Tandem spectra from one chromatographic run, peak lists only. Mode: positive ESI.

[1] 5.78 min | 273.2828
strong (>30%): 242.2221 241.2065 256.2429
medium (5-30%): 255.2469

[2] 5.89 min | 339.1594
strong (>30%): 339.1593 142.9394

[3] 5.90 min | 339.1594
strong (>30%): 321.3192 142.9391 265.2766
medium (5-30%): 279.2923 247.2598 322.3994 135.1266 293.2314 303.3501 84.0629 250.2446 137.1327 263.2472 97.1070

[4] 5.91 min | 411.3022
strong (>30%): 117.1177 353.1880 393.3538
medium (5-30%): 328.8659 375.2559 351.2479 164.8731 366.3916 317.2162 307.6897 308.9522 271.1982 369.0774 194.0955

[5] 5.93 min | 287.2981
strong (>30%): 287.2982
medium (5-30%): 242.2402 241.2371
weak (<5%): 240.2351

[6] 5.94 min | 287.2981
strong (>30%): 241.2448 242.2422
medium (5-30%): 240.2548

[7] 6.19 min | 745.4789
strong (>30%): 663.2680 727.3796 685.7944 385.3774 728.2968 662.5827 604.5724 687.2070 415.1247 688.0059 184.0927 223.2141 437.2353 384.1796

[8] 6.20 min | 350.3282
strong (>30%): 333.2792 171.0901 218.2007
medium (5-30%): 332.1895 172.1865 114.9180 292.7584 234.1379
weak (<5%): 319.7985

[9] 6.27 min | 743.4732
strong (>30%): 683.3764 685.4332 725.2972 473.0191 383.3116 661.1891 726.4484
medium (5-30%): 684.6483 649.4997 686.4703 555.4853 669.4128 699.1836 627.4260

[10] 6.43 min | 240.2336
strong (>30%): 223.2435 178.1752 181.0680 222.2510 180.1663 150.0623 206.2226
medium (5-30%): 152.1770 166.1297 134.1131 85.9752 139.0514 155.1877 133.1784

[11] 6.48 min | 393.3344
strong (>30%): 375.3075 154.9877 335.3177 290.2840 239.2391 279.1598 333.2352
medium (5-30%): 351.2699 149.1642 275.2937 352.4225 361.4100 332.2611 268.2293

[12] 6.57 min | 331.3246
strong (>30%): 270.2716
medium (5-30%): 269.2685 268.2655

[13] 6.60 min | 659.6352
strong (>30%): 642.5483 577.4010 599.2932 460.2748 583.7341 329.2890 544.5604 601.2584 459.4818
medium (5-30%): 617.4363 641.7066 578.4325 389.3606 163.0582

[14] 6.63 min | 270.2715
strong (>30%): 212.1778 241.2167
medium (5-30%): 213.2354 96.0727 197.1651 110.0286 251.9292
weak (<5%): 124.1493 82.0110 86.0551

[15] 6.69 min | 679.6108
strong (>30%): 351.3002 290.2471
medium (5-30%): 133.0866 292.2373 291.2343 247.2070 134.0906 177.1134
weak (<5%): 165.0924 131.0715

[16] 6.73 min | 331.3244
strong (>30%): 270.2715
medium (5-30%): 269.2685 268.2649 331.3277 115.0873

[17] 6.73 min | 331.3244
strong (>30%): 269.2836 270.2727
medium (5-30%): 268.3060

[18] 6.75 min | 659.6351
strong (>30%): 642.5858 577.2878
medium (5-30%): 578.2731 615.2505 331.4029 637.1973 329.4055 627.4688 641.3643 471.2686 575.1229 377.2448 286.2069 515.3126

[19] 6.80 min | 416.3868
strong (>30%): 329.3189
medium (5-30%): 398.2978 399.2169 119.1264 120.0749
weak (<5%): 357.1067

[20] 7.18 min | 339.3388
strong (>30%): 84.1054 321.3514
medium (5-30%): 114.0711 266.2908 265.2823

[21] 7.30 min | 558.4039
strong (>30%): 420.3322 295.1191 541.4527
medium (5-30%): 419.2417 457.2513 540.0887
weak (<5%): 456.5573

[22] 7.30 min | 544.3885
strong (>30%): 295.1744
medium (5-30%): 277.1634 135.0812 486.2602 323.9928

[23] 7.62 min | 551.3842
strong (>30%): 492.3104 146.9826 346.3351
medium (5-30%): 551.3847 368.3173

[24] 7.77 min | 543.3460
strong (>30%): 215.1121 283.2807 534.9710 525.5486 485.3246
medium (5-30%): 284.3504 260.2266 526.4164 483.3577 403.3894 321.7789 511.4216 498.1860 475.0130

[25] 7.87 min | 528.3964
strong (>30%): 184.0744 104.1076
medium (5-30%): 511.3936
weak (<5%): 282.1306 323.0717 464.3599 253.8906

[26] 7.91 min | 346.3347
strong (>30%): 272.2487 254.2981 135.0271 121.0381
medium (5-30%): 298.2470 149.0684 328.3710 271.3159 81.0096 95.1257 93.1289 111.0832 156.1123 97.0811

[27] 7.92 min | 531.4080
strong (>30%): 184.0745 104.1076
medium (5-30%): 185.0781 105.1108 531.4094 512.3952 186.0789

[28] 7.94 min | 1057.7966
strong (>30%): 529.4028 184.0745 104.1077
medium (5-30%): 511.3920

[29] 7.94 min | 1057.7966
strong (>30%): 529.6639
medium (5-30%): 632.5055 511.4387 528.6912 543.4279

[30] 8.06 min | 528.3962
strong (>30%): 510.4103 511.4344 184.0459

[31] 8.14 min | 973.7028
strong (>30%): 487.3829
medium (5-30%): 469.3842 346.3247 486.4487 912.5793

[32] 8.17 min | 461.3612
strong (>30%): 443.3526 241.0566 397.2920 444.4669
medium (5-30%): 442.4621 432.0049 289.1886 141.1883 416.3212 349.0792 356.3927 373.4613 284.3076 403.4591

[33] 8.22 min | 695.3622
strong (>30%): 613.2091 678.3584 635.2500 637.3721
medium (5-30%): 610.1301 308.3752 531.3782 634.3491 627.4188 184.9978 307.3461 551.6034 362.8290 409.2407

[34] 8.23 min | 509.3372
strong (>30%): 466.2945 448.2806
medium (5-30%): 491.3394

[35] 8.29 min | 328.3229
strong (>30%): 327.3834 328.3228
medium (5-30%): 328.3848
weak (<5%): 327.3521 327.3278 327.3155 328.2745 328.2914 328.1801

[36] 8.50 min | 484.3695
strong (>30%): 484.3700 104.1076 105.1108
medium (5-30%): 184.0743 106.1120
weak (<5%): 186.0785

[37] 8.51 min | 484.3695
strong (>30%): 104.1406 467.3855 466.4020 105.0406
medium (5-30%): 106.1361 424.2224 426.2665 423.3592
weak (<5%): 465.5449 228.0420 416.1216 405.3671 402.2266 396.3096

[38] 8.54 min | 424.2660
strong (>30%): 301.2043 225.1498
medium (5-30%): 105.0846 329.2112

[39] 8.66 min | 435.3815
strong (>30%): 417.4630 377.3211 418.1483 352.7077 375.3079 321.1209 239.1793
medium (5-30%): 272.7769 361.4148 333.3378 322.7179 424.0032 315.2109 277.0978

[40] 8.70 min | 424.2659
strong (>30%): 301.1295 225.0967
medium (5-30%): 105.0378 329.1628

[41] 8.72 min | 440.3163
strong (>30%): 422.3387
medium (5-30%): 397.2707 421.4902

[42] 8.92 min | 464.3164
strong (>30%): 292.3015 464.3111 310.3120
medium (5-30%): 446.3051 390.2782
weak (<5%): 171.1393 155.0112

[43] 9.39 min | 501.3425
strong (>30%): 483.5372 443.3177 419.3168 493.2964 358.3698 484.4196 357.2835
medium (5-30%): 341.0281 228.2771 311.3667 227.2150 456.2979 263.1932 235.0745

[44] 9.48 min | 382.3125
strong (>30%): 300.2345 364.3535
medium (5-30%): 322.3513 365.4065 346.3962 323.3023 324.3111 363.3376 301.2797 347.3076 338.7122 267.1764 340.4195 201.1299

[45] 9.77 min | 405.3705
strong (>30%): 195.1886 387.2714 323.0943 271.2551
medium (5-30%): 343.1992 397.3772 201.1620 244.2379 369.3092 97.1009 277.1691 313.3411 331.3463 388.3102

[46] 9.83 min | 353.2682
strong (>30%): 353.2684
weak (<5%): 128.9542 123.8846 263.3108 281.2619 295.0421 135.9100 206.1136

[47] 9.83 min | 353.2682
strong (>30%): 335.3190
medium (5-30%): 279.2098 281.2882 317.3241 336.2844 109.1217 324.2592 293.3537 151.1518 177.1593 261.2734 235.2975 295.2583 149.1843

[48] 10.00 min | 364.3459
strong (>30%): 272.3290 290.3224 346.3853
medium (5-30%): 271.3381 345.3706

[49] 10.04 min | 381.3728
strong (>30%): 167.8601 128.9549 364.1122 287.3208 359.2713 243.2949 267.8463 363.7859 137.9196 144.9011

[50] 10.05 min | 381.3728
strong (>30%): 364.3451 363.3262
medium (5-30%): 346.3817 345.4112 321.0792
weak (<5%): 319.2379

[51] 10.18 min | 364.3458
strong (>30%): 272.3015 290.3175 346.3671
medium (5-30%): 271.2820 345.3896 289.3000

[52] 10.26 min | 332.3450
strong (>30%): 313.3427 314.3287
medium (5-30%): 290.2904 247.1178 242.2556 272.1855 107.0378 250.9362 88.0582 99.0872 289.2176 287.3120 291.1470
weak (<5%): 119.1071

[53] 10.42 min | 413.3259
strong (>30%): 395.4595
medium (5-30%): 353.3347 345.1062 355.1018 396.3054 228.2249 207.1675 367.3247 301.2852 102.1095 268.9843 352.4064 383.3524 378.3366

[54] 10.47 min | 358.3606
strong (>30%): 339.3531 340.4158
medium (5-30%): 145.1686
weak (<5%): 266.1962

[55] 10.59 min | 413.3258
strong (>30%): 395.3518 353.2933 396.3250
medium (5-30%): 157.1067 255.2629 369.2363 301.3243 331.1455 283.2343 328.0191 203.1020 270.2340 357.2736 350.2481

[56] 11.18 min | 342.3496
strong (>30%): 283.2850 324.3419 282.2127 300.3260
medium (5-30%): 325.1866 284.2035 314.3719 306.3551 297.2209 326.6706 138.1533 271.1689 264.2791 239.0532

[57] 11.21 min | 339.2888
strong (>30%): 265.2449
medium (5-30%): 135.1223 304.3245 109.1218 303.2495 163.1555 111.1342 279.1417 129.0177 177.2296 165.1976 267.2514 199.2131 123.1159

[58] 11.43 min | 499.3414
strong (>30%): 441.3703 481.4190 369.1418 482.4261 440.1239 425.3291 355.9868 295.1850 359.1448 371.1523 487.3120 285.1903 463.4559 339.2469

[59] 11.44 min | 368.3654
strong (>30%): 309.3551 324.3384 350.3252
medium (5-30%): 351.3728 310.2582 287.0623 333.3660 321.7781 253.2986 191.1531 176.1745
weak (<5%): 312.3867 298.1815 262.2106

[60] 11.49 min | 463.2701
strong (>30%): 301.1611
medium (5-30%): 302.1694 351.1420 184.0905

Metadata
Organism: Homo sapiens
Acquired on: LTQ Orbitrap Velos
Treatment: viral protein NSP8 plasmid
Time: 48 h
Material: cells
Strain: HEK293T
Dataset: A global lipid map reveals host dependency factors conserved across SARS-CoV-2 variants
